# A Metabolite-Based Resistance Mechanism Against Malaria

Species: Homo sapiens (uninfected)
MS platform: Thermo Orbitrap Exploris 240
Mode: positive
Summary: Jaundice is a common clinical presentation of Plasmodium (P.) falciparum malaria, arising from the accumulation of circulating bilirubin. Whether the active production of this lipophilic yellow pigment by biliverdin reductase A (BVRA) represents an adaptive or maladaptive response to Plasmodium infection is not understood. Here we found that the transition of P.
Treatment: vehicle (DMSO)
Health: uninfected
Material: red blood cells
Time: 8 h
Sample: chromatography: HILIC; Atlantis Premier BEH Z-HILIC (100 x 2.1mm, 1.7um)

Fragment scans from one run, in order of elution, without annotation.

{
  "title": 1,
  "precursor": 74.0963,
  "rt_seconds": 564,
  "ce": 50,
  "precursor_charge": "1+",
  "peak_list": {"46.065": 10, "74.096": 100}
}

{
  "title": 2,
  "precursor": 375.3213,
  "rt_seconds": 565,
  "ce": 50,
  "peak_list": {"55.050": 99, "117.523": 100, "124.517": 90, "137.719": 96}
}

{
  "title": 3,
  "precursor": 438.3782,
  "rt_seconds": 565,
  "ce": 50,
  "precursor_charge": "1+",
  "peak_list": {"133.086": 100, "158.138": 89, "173.063": 88, "176.794": 87, "237.833": 93}
}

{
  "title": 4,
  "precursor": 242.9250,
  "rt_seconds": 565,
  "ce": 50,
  "peak_list": {"50.857": 83, "63.474": 91, "63.678": 100, "81.689": 89, "110.676": 87, "131.047": 83, "204.284": 90, "205.998": 79}
}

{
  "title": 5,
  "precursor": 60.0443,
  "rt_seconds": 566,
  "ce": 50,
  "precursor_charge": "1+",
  "peak_list": {"42.034": 3, "43.018": 37, "60.044": 100}
}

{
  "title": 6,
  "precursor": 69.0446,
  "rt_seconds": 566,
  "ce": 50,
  "peak_list": {"48.161": 10, "59.301": 12, "63.800": 11, "69.045": 100}
}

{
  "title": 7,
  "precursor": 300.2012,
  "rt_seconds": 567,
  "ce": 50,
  "peak_list": {"61.747": 94, "81.461": 93, "93.404": 97, "97.146": 100}
}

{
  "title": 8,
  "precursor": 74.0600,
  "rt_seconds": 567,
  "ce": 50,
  "peak_list": {"46.065": 100, "74.060": 6}
}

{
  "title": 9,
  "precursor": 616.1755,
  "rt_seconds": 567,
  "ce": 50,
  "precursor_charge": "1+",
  "peak_list": {"198.986": 13, "287.245": 13, "497.145": 46, "498.150": 88, "557.161": 76, "616.172": 100}
}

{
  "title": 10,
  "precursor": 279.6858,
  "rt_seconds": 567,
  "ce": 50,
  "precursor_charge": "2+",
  "peak_list": {"60.081": 6, "67.054": 6, "70.065": 17, "84.081": 23, "103.054": 3, "120.081": 21, "128.107": 3, "138.091": 5, "166.087": 3, "183.149": 15, "195.148": 3, "206.152": 40, "206.654": 4, "240.170": 6, "241.153": 3, "279.686": 100, "306.218": 14, "334.212": 2}
}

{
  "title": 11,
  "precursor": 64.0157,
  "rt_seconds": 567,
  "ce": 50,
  "peak_list": {"40.262": 83, "40.264": 83, "41.715": 91, "43.551": 98, "45.648": 83, "48.170": 88, "48.910": 88, "49.837": 89, "49.908": 84, "51.026": 84, "52.803": 95, "52.901": 90, "55.067": 82, "57.041": 100, "57.081": 84, "60.463": 93, "61.048": 87, "61.751": 93}
}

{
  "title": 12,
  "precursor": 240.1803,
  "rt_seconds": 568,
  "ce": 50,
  "peak_list": {"52.525": 97, "55.906": 94, "77.322": 77, "90.447": 88, "151.135": 90, "182.167": 100}
}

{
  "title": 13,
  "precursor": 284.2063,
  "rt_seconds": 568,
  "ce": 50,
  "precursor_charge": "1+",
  "peak_list": {"57.718": 88, "77.366": 77, "84.685": 86, "163.487": 100}
}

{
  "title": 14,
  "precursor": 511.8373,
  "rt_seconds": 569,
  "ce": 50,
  "peak_list": {"57.580": 80, "59.428": 77, "74.177": 100, "88.885": 93, "106.225": 80, "205.617": 88, "211.184": 82}
}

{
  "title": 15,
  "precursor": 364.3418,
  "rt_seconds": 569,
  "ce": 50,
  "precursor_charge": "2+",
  "peak_list": {"96.186": 78, "114.147": 82, "121.310": 85, "133.492": 73, "161.027": 84, "163.282": 77, "163.303": 93, "171.467": 80, "178.851": 77, "203.809": 100, "245.726": 82, "287.010": 94, "370.312": 86, "566.992": 86}
}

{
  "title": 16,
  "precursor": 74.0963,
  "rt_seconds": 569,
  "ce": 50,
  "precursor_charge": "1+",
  "peak_list": {"46.065": 10, "74.096": 100}
}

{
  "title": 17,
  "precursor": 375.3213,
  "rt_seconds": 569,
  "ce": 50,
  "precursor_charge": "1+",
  "peak_list": {"51.064": 97, "178.222": 95, "241.260": 91, "244.980": 100}
}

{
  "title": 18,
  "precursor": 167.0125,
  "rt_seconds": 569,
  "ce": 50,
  "peak_list": {"48.479": 34, "52.057": 28, "84.960": 100, "124.234": 32, "134.304": 29}
}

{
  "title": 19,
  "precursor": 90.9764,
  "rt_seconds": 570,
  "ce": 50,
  "peak_list": {"48.790": 84, "63.751": 100, "68.071": 96}
}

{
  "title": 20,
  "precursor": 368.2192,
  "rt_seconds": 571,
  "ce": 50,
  "peak_list": {"54.299": 71, "59.667": 75, "62.890": 73, "95.191": 100, "279.563": 83}
}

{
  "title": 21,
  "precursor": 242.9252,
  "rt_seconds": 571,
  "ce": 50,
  "peak_list": {"50.538": 96, "54.104": 79, "157.042": 100, "200.149": 84}
}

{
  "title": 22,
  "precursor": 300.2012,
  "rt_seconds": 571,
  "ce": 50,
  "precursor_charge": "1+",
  "peak_list": {"64.803": 88, "159.271": 100}
}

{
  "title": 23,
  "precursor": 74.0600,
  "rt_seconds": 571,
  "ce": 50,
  "peak_list": {"46.065": 100, "74.060": 5}
}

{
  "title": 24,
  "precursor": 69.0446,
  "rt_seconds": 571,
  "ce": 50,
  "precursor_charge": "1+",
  "peak_list": {"64.923": 10, "69.045": 100}
}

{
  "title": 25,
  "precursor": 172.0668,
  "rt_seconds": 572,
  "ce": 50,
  "peak_list": {"60.057": 47, "67.054": 44, "77.028": 100, "104.122": 35, "109.101": 34, "119.923": 31, "126.101": 36}
}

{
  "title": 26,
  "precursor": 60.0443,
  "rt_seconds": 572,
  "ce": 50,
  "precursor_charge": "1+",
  "peak_list": {"42.034": 2, "43.018": 39, "60.044": 100}
}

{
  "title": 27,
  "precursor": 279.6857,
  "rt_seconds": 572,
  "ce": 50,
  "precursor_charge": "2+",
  "peak_list": {"60.081": 6, "67.054": 3, "70.065": 13, "84.081": 21, "98.078": 2, "120.081": 18, "128.107": 3, "138.091": 4, "166.086": 2, "183.149": 13, "195.149": 4, "206.152": 34, "206.654": 4, "240.171": 4, "241.153": 3, "279.686": 100, "306.218": 14, "334.212": 2}
}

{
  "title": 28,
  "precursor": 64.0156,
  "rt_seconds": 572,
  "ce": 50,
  "peak_list": {"40.369": 81, "40.576": 87, "40.615": 86, "40.786": 82, "42.383": 93, "43.294": 82, "43.972": 80, "44.792": 84, "45.623": 84, "46.255": 84, "46.618": 87, "47.982": 100, "49.573": 93, "49.622": 90, "52.110": 92, "53.857": 87, "56.277": 82, "59.678": 82}
}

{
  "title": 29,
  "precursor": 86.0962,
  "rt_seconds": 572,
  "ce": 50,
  "peak_list": {"44.049": 25, "86.097": 100}
}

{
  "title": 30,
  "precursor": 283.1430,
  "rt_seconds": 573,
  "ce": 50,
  "peak_list": {"70.065": 6, "131.118": 11, "153.112": 5, "239.106": 100}
}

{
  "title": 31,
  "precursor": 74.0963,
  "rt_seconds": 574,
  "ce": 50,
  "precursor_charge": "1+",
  "peak_list": {"46.065": 11, "74.096": 100}
}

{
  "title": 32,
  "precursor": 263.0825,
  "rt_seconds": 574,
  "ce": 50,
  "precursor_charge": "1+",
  "peak_list": {"107.651": 19, "263.083": 100}
}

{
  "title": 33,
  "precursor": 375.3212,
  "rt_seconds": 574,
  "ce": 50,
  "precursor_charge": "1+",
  "peak_list": {"50.601": 84, "78.402": 86, "80.046": 86, "80.774": 100, "95.760": 95, "117.456": 94, "246.551": 87, "309.110": 98}
}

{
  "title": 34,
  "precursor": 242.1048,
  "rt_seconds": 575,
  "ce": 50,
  "peak_list": {"70.065": 9, "88.076": 8, "132.122": 14, "236.125": 7, "242.106": 100}
}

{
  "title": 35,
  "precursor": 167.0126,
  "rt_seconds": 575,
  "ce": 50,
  "peak_list": {"41.198": 32, "42.475": 27, "44.202": 30, "58.219": 30, "59.580": 34, "84.960": 100, "111.411": 27}
}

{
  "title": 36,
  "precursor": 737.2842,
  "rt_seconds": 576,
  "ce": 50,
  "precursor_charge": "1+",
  "peak_list": {"261.088": 100}
}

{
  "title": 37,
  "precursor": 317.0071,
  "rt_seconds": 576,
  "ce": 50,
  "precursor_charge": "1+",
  "peak_list": {"81.361": 30, "109.665": 24, "141.243": 26, "180.423": 25, "236.078": 26, "317.008": 100}
}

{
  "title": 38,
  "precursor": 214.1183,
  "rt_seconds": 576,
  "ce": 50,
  "peak_list": {"52.278": 29, "60.081": 100, "63.482": 29, "67.258": 20, "76.045": 21, "82.488": 21, "94.486": 23, "111.056": 87, "111.155": 23}
}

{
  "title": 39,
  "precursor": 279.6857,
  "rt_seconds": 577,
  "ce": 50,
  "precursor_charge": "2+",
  "peak_list": {"60.081": 7, "67.054": 9, "70.065": 17, "84.081": 33, "98.078": 5, "103.054": 5, "104.275": 4, "117.310": 4, "120.081": 27, "138.091": 9, "183.149": 26, "206.152": 54, "206.654": 5, "240.170": 9, "279.686": 100, "306.216": 17, "307.221": 4, "334.214": 5}
}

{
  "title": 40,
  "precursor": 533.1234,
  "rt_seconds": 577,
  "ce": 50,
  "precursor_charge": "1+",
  "peak_list": {"293.010": 5, "295.026": 100, "336.052": 6, "533.125": 6}
}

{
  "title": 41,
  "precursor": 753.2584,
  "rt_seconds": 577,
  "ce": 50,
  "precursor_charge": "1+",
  "peak_list": {"277.061": 100, "295.062": 4, "515.152": 15}
}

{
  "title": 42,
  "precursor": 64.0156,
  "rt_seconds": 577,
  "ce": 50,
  "peak_list": {"41.259": 98, "56.623": 100}
}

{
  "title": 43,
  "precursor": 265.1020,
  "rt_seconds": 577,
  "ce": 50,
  "peak_list": {"54.741": 6, "79.935": 5, "110.351": 6, "114.072": 25, "134.661": 6, "228.424": 7, "247.092": 100}
}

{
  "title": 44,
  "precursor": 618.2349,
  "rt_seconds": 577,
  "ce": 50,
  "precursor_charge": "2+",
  "peak_list": {"166.885": 24, "261.088": 100, "802.055": 28, "905.357": 26}
}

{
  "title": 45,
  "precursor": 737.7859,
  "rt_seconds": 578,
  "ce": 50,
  "peak_list": {"157.133": 4, "261.088": 100, "262.091": 6}
}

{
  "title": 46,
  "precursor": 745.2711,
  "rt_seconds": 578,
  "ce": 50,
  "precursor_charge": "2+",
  "peak_list": {"261.087": 100, "277.063": 73, "507.169": 24, "514.185": 19, "794.038": 19}
}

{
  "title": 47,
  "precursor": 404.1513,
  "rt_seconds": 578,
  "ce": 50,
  "peak_list": {"74.024": 29, "90.893": 16, "239.107": 100, "286.256": 18}
}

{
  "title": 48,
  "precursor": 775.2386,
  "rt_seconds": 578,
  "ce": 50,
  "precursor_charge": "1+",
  "peak_list": {"104.903": 6, "129.951": 6, "261.088": 6, "277.056": 11, "297.022": 27, "299.048": 100, "420.487": 7, "537.128": 22, "610.288": 6}
}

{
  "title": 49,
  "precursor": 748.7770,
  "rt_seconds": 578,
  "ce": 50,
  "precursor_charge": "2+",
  "peak_list": {"176.510": 17, "261.088": 76, "283.070": 100, "284.255": 14, "598.662": 16, "711.197": 16}
}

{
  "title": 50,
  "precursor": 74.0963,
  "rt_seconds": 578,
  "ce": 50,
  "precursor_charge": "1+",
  "peak_list": {"46.065": 12, "74.096": 100}
}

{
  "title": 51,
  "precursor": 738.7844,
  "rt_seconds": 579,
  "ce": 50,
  "peak_list": {"157.133": 5, "261.088": 100, "262.091": 38, "263.085": 12}
}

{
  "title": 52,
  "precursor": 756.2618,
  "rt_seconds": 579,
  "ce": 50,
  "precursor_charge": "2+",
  "peak_list": {"193.672": 27, "261.090": 37, "277.061": 100, "278.061": 34, "279.061": 77, "283.069": 51, "290.609": 28}
}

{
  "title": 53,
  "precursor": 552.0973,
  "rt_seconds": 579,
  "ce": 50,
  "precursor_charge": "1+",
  "peak_list": {"79.505": 42, "231.500": 42, "315.008": 74, "332.007": 100}
}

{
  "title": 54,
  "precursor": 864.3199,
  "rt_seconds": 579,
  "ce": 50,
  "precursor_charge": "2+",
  "peak_list": {"242.600": 7, "261.088": 100, "262.089": 7, "277.061": 52, "369.590": 6, "1228.931": 6, "1416.421": 7, "1724.349": 6}
}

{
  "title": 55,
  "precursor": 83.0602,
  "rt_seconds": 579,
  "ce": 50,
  "peak_list": {"42.034": 100, "83.060": 21}
}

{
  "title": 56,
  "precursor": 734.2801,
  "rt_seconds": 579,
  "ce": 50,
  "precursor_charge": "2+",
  "peak_list": {"239.106": 100, "277.053": 60, "295.063": 16, "515.150": 70, "1097.685": 10}
}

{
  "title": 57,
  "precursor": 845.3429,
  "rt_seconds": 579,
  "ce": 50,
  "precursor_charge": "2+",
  "peak_list": {"203.409": 17, "211.922": 15, "239.106": 100, "261.087": 65, "899.456": 17}
}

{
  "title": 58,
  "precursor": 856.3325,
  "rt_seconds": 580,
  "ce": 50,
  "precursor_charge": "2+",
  "peak_list": {"239.105": 32, "261.088": 100, "298.006": 18, "340.195": 20, "842.310": 19, "1665.540": 21}
}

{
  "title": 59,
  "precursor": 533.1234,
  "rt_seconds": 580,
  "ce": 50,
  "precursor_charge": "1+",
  "peak_list": {"295.026": 6, "296.025": 38, "297.022": 50, "298.022": 100, "339.051": 7}
}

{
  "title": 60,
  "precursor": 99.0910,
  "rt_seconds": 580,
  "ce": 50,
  "peak_list": {"40.340": 90, "48.359": 95, "53.193": 98, "54.621": 92, "94.055": 100}
}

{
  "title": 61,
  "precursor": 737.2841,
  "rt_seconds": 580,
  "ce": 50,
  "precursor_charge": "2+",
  "peak_list": {"261.088": 100}
}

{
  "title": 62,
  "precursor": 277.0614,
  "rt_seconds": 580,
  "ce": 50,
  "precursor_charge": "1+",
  "peak_list": {"62.353": 1, "277.062": 100}
}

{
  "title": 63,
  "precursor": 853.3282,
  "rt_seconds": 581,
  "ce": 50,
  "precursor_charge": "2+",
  "peak_list": {"154.171": 6, "228.411": 5, "239.106": 100, "243.868": 5, "277.062": 52, "515.156": 16}
}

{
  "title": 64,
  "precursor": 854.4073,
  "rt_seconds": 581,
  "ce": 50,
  "peak_list": {"239.107": 100, "240.107": 17, "241.101": 11, "265.738": 8, "277.059": 41, "279.059": 13, "498.158": 10, "557.163": 15, "726.583": 8}
}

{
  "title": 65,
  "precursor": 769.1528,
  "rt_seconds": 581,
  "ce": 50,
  "peak_list": {"197.898": 52, "292.028": 53, "293.025": 100, "531.121": 64}
}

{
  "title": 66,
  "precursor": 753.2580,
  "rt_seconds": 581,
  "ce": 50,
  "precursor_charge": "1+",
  "peak_list": {"127.132": 29, "261.089": 26, "277.061": 100, "278.067": 34, "279.059": 83, "280.059": 34, "612.490": 25}
}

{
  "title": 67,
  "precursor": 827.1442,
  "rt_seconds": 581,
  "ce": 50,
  "peak_list": {"168.009": 76, "216.223": 78, "277.815": 84, "319.996": 77, "383.072": 81, "417.376": 83, "421.429": 78, "460.547": 76, "520.112": 82, "532.494": 100, "549.487": 76, "566.193": 76, "580.054": 79, "592.088": 77, "623.330": 85, "670.224": 91, "725.953": 78, "796.067": 83}
}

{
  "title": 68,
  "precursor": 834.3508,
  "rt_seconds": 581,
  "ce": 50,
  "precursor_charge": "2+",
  "peak_list": {"151.825": 9, "226.900": 9, "239.106": 100, "248.871": 9, "522.187": 13, "566.568": 10, "793.150": 10}
}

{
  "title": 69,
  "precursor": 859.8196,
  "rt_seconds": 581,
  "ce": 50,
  "peak_list": {"145.649": 100, "150.646": 82, "559.670": 90}
}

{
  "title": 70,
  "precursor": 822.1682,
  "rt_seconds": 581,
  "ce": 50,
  "peak_list": {"94.668": 94, "155.791": 100, "181.152": 91, "312.115": 89}
}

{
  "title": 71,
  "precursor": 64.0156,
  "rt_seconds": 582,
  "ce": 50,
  "peak_list": {"44.973": 78, "46.567": 100}
}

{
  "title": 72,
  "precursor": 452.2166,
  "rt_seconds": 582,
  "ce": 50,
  "peak_list": {"60.081": 100, "111.056": 76, "214.119": 99, "407.061": 43}
}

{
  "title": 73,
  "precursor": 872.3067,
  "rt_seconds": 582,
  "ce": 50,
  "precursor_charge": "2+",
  "peak_list": {"170.938": 11, "228.417": 15, "277.062": 100, "298.375": 11, "335.454": 11, "807.119": 10, "1542.873": 12}
}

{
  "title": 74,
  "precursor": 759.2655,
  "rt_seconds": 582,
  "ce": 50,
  "peak_list": {"239.105": 6, "261.088": 11, "283.069": 100, "283.106": 7}
}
